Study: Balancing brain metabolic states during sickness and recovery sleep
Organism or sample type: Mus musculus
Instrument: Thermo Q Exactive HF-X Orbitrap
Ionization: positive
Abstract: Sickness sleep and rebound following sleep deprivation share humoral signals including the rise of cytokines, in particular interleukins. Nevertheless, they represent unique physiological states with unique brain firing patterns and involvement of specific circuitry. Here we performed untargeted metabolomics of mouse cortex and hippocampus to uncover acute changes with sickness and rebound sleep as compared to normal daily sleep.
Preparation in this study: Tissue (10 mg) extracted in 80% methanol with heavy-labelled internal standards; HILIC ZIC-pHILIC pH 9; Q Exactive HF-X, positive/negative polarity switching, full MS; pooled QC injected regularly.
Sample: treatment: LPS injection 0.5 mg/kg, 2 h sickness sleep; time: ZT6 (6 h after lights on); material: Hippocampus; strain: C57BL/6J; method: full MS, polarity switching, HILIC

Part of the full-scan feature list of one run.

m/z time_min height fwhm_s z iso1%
246.1302 6.72 3.4e6 10 2 23
491.2528 6.72 2.0e6 11 1 26
112.0505 6.72 1.5e6 3 - -
125.0709 6.74 3.0e6 10 - -
140.1434 6.74 1.6e6 20 - -
195.1227 6.74 4.0e5 51 - -
132.1019 6.76 2.1e6 16 - -
245.1607 6.80 1.3e6 11 1 11
244.1291 6.80 3.6e5 11 - -
158.0811 6.80 3.0e5 122 - -
218.1134 6.80 2.8e5 14 - -
188.1281 6.80 2.7e5 14 - -
135.1015 6.81 2.7e6 9 - -
118.0651 6.81 8.6e5 10 - -
144.0808 6.81 7.9e5 10 - -
212.1176 6.81 3.8e5 25 - -
146.0600 6.83 1.2e6 10 1 15
159.0917 6.83 5.9e5 10 - -
126.0549 6.83 5.1e5 8 - -
227.0789 6.83 5.0e5 9 - -
139.0502 6.83 4.5e5 59 - -
132.0808 6.83 4.0e5 11 - -
416.1844 6.83 3.8e5 10 - -
409.1866 6.83 2.7e5 7 - -
487.1779 6.85 1.8e6 7 1 20
455.1801 6.85 1.5e6 10 1 18
190.0498 6.85 6.7e5 337 1 20
112.0599 6.85 2.9e5 9 - -
170.0600 6.85 2.8e5 10 - -
715.0631 6.87 7.5e5 17 - -
112.0408 6.87 2.8e5 8 - -
348.0660 6.87 2.7e5 14 - -
225.1312 6.87 2.7e5 15 - -
190.1073 6.89 3.3e6 55 - -
435.2078 6.89 2.9e5 8 - -
113.0475 6.89 2.7e5 8 - -
186.0761 6.91 1.5e6 16 1 8
713.0661 6.93 9.4e5 17 - -
711.0690 6.93 9.3e5 16 - -
183.0434 6.93 8.4e5 10 - -
210.0610 6.93 7.5e5 9 - -
717.0603 6.93 4.4e5 18 - -
208.0451 6.93 2.7e5 7 - -
312.9866 6.93 2.5e5 14 - -
204.0867 6.95 4.1e6 16 1 7
245.0767 6.95 1.8e6 8 - -
313.9828 6.95 8.5e5 15 1 19
209.0557 6.95 6.8e5 8 - -
126.0549 6.95 6.8e5 14 - -
125.0362 6.95 5.5e5 25 - -
709.0720 6.95 4.0e5 19 - -
155.0451 6.95 3.2e5 8 - -
217.1545 6.95 2.7e5 12 - -
124.0870 6.96 5.5e6 27 - -
125.0709 6.96 3.1e6 11 - -
212.1195 6.96 1.1e6 29 - -
222.0971 6.96 1.0e6 18 - -
267.0585 6.96 2.6e5 9 - -
84.0444 6.98 5.4e5 24 - -
170.0482 6.98 2.9e5 8 - -
148.0968 7.00 1.7e6 12 1 8
77.0912 7.00 1.5e6 3 - -
144.0655 7.02 5.8e5 23 - -
319.1132 7.04 3.1e6 10 1 13
422.1764 7.04 4.0e5 8 - -
122.0811 7.06 2.5e6 23 - -
254.0802 7.06 5.2e5 12 - -
436.1920 7.06 3.1e5 8 - -
186.1852 7.06 2.8e5 24 - -
203.1390 7.08 1.1e6 10 - -
152.0567 7.08 1.1e6 10 - -
133.0607 7.08 9.0e5 10 - -
176.1281 7.08 2.9e5 12 - -
174.1601 7.10 4.1e5 10 - -
329.1737 7.10 4.0e5 10 - -
115.0502 7.10 3.9e5 9 - -
196.0637 7.10 2.7e5 12 - -
356.2175 7.10 2.7e5 11 - -
123.0967 7.12 1.3e6 10 - -
335.1873 7.12 2.9e5 11 - -
362.2311 7.12 2.8e5 14 - -
212.0902 7.13 1.4e6 12 - -
166.0723 7.13 1.0e6 14 - -
196.0802 7.13 4.8e5 121 - -
126.1042 7.13 2.7e5 8 - -
135.1015 7.15 2.7e6 7 - -
84.0808 7.15 1.2e6 9 - -
118.0971 7.15 4.9e5 8 - -
162.0760 7.17 1.8e6 15 1 8
367.1431 7.17 6.0e5 11 1 20
161.0960 7.17 3.0e5 111 - -
185.1536 7.17 2.8e5 209 - -
378.1325 7.17 2.6e5 9 - -
122.0813 7.19 2.6e6 5 1 5
124.0969 7.19 1.7e6 49 - -
335.1098 7.19 5.8e5 9 - -
175.0577 7.19 3.9e5 9 - -
160.0968 7.21 2.2e6 12 1 9
86.0600 7.21 1.3e6 138 - -
70.0652 7.21 6.4e5 7 - -
282.1462 7.23 9.0e5 11 1 13
102.1277 7.23 6.9e5 73 - -
258.1083 7.23 2.7e5 14 - -
155.0104 7.25 3.2e5 9 - -
116.0600 7.27 1.1e6 5 - -
126.0662 7.27 3.1e5 17 - -
75.0756 7.29 5.3e6 5 - -
166.1074 7.29 4.3e5 18 - -
141.9991 7.30 7.0e5 11 - -
212.0892 7.32 1.1e6 20 - -
240.1089 7.32 6.0e5 12 - -
116.0601 7.34 2.7e6 6 1 5
237.1474 7.34 7.7e5 6 - -
116.0762 7.34 3.7e5 10 - -
119.0855 7.34 2.5e5 36 - -
327.1580 7.36 2.0e6 11 1 11
333.1719 7.36 1.4e6 11 1 7
231.1337 7.36 6.9e5 7 - -
163.1109 7.36 4.8e5 10 - -
157.0971 7.36 4.1e5 11 - -
354.2019 7.36 2.6e5 9 - -
125.0710 7.38 3.0e6 76 - -
121.0874 7.38 1.9e6 9 1 15
243.1614 7.38 4.2e5 7 - -
360.2158 7.38 2.8e5 10 - -
198.0889 7.40 2.3e6 12 1 7
122.0954 7.40 2.0e6 7 - -
122.0871 7.40 1.6e6 7 1 12
122.0879 7.40 1.1e6 7 1 17
232.1736 7.40 4.3e5 9 - -
122.0602 7.40 3.3e5 10 - -
116.0809 7.42 2.3e6 6 - -
134.1175 7.42 1.1e6 14 - -
116.0629 7.42 5.1e5 6 - -
122.0761 7.42 4.4e5 10 - -
213.0157 7.42 4.4e5 10 - -
391.9601 7.42 3.7e5 26 - -
164.9948 7.42 2.8e5 9 - -
116.4350 7.42 2.6e5 11 - -
115.7079 7.42 2.6e5 7 - -
231.1702 7.45 3.5e6 11 - -
190.1437 7.45 9.1e5 12 - -
146.0812 7.47 4.5e6 9 1 5
147.0764 7.49 3.3e5 63 - -
192.0655 7.51 1.0e6 10 - -
313.9830 7.51 3.2e5 10 - -
199.0366 7.53 1.8e6 9 - -
139.1118 7.53 3.1e5 134 - -
423.1824 7.55 1.1e6 21 1 15
786.1636 7.55 4.6e5 9 1 29
302.0997 7.55 2.8e5 9 - -
128.1070 7.57 5.1e6 5 - -
247.1652 7.57 4.3e6 10 1 10
122.0814 7.57 4.1e6 11 - -
83.0603 7.57 1.2e6 84 - -
189.1234 7.59 3.3e6 9 1 8
143.0815 7.59 1.0e6 9 - -
120.0655 7.59 4.2e5 20 - -
176.0917 7.59 2.9e5 20 - -
135.1015 7.61 2.9e6 53 - -
162.0952 7.61 1.8e6 6 - -
203.0525 7.61 9.4e5 9 - -
162.0760 7.61 6.4e5 14 - -
180.0867 7.61 5.7e5 8 - -
129.0909 7.61 5.0e5 157 - -
306.0806 7.61 4.9e5 9 - -
198.0973 7.61 4.4e5 15 - -
127.0389 7.61 3.0e5 11 - -
84.0808 7.61 2.7e5 9 - -
162.1285 7.62 2.5e6 7 - -
162.1238 7.62 5.3e5 10 - -
85.0284 7.62 4.7e5 11 - -
190.0821 7.62 3.9e5 10 - -
247.1288 7.62 3.7e5 11 - -
133.0608 7.62 3.0e5 12 - -
128.1070 7.64 5.3e6 14 - -
138.0824 7.64 5.0e6 5 1 9
167.0613 7.64 3.7e6 5 - -
214.0990 7.64 1.1e6 56 - -
162.1065 7.64 9.5e5 7 - -
162.1037 7.64 7.6e5 8 - -
163.1175 7.64 6.7e5 10 - -
171.1379 7.64 3.9e5 208 - -
158.0924 7.64 3.0e5 10 - -
130.0676 7.66 3.3e6 5 - -
224.1280 7.66 2.9e6 76 1 13
103.0389 7.66 1.0e6 10 - -
195.1227 7.66 5.0e5 43 - -
158.0812 7.66 3.4e5 26 - -
152.0567 7.68 4.4e6 6 - -
144.0655 7.68 4.3e6 5 - -
191.1049 7.68 3.2e6 6 - -
102.0913 7.68 1.8e6 11 - -
98.9841 7.68 1.7e6 14 - -
212.0893 7.68 1.3e6 26 - -
212.1025 7.68 8.2e5 18 - -
430.1377 7.68 7.5e5 7 - -
428.1312 7.68 6.4e5 9 - -
140.0107 7.68 4.0e5 15 - -
395.1752 7.68 3.9e5 11 - -
